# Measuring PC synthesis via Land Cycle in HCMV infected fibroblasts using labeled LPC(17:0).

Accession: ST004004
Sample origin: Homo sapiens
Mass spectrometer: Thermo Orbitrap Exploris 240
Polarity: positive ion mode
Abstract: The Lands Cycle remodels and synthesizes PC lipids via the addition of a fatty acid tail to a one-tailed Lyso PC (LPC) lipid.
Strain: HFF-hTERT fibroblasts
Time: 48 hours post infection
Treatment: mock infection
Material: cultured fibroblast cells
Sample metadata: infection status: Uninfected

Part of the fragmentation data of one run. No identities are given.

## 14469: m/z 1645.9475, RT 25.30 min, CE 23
(156.9258) 100
(153.0935) 89
(169.0227) 88
(240.8551) 87
(310.4560) 87
(218.2981) 85
(1065.1937) 84
(159.4077) 81

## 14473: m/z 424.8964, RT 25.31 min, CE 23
(105.0304) 100
(90.0198) 89
(308.8250) 86
(118.0014) 84
(164.1560) 80

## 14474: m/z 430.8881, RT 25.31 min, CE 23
(361.0262) 100
(343.0156) 53
(261.7309) 41
(296.2216) 35
(219.1548) 33
(191.8979) 31

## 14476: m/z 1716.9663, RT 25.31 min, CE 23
(1290.4983) 100
(1258.3761) 96
(327.3917) 96
(275.9740) 94
(152.6477) 88
(203.0710) 82
(261.0253) 80
(266.2242) 80
(160.2239) 79
(255.0172) 79
(179.3431) 78
(167.4262) 77
(189.4543) 68

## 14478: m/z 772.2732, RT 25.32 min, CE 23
(80.9478) 100
(107.9669) 79
(508.3237) 72
(299.0644) 68
(381.3188) 62
(346.2233) 61
(560.0654) 60
(564.0587) 60

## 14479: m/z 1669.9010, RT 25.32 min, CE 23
(1615.6277) 100
(306.9238) 91
(292.4189) 88
(502.1950) 84
(810.7737) 82
(371.4699) 81
(272.9162) 79

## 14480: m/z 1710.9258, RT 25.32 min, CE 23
(183.9592) 100
(233.8915) 85
(1264.9332) 83
(213.7407) 83
(325.3279) 81
(336.3484) 78

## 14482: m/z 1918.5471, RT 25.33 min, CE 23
(1027.0298) 100
(753.3112) 100
(1100.2643) 90
(1182.2179) 90
(1036.5790) 89
(817.5979) 85
(205.3431) 84
(729.4213) 84
(427.7986) 79
(267.3455) 76
(188.5433) 75

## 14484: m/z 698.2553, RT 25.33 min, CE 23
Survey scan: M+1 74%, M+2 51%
(295.1029) 100
(221.0844) 87
(369.1218) 71
(239.0945) 67
(225.0425) 49
(451.0209) 47
(681.7235) 44
(170.8462) 43
(97.8901) 41
(229.1675) 41
(221.7878) 40
(465.2340) 40
(210.1508) 37

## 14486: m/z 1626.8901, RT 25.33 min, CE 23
(479.4835) 100
(1509.5364) 97
(834.2796) 87
(892.8824) 86
(586.7784) 82
(198.3269) 81
(947.8486) 76
(450.3649) 75
(386.6633) 74
(231.9036) 74

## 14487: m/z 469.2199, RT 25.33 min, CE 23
(469.2192) 100
(84.9407) 32
(54.9775) 29
(169.0033) 29
(89.9669) 28

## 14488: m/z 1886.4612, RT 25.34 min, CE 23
(1346.1375) 100
(1056.4418) 96
(1716.7186) 90
(586.3736) 85
(221.3882) 82
(152.2390) 77
(173.8770) 76
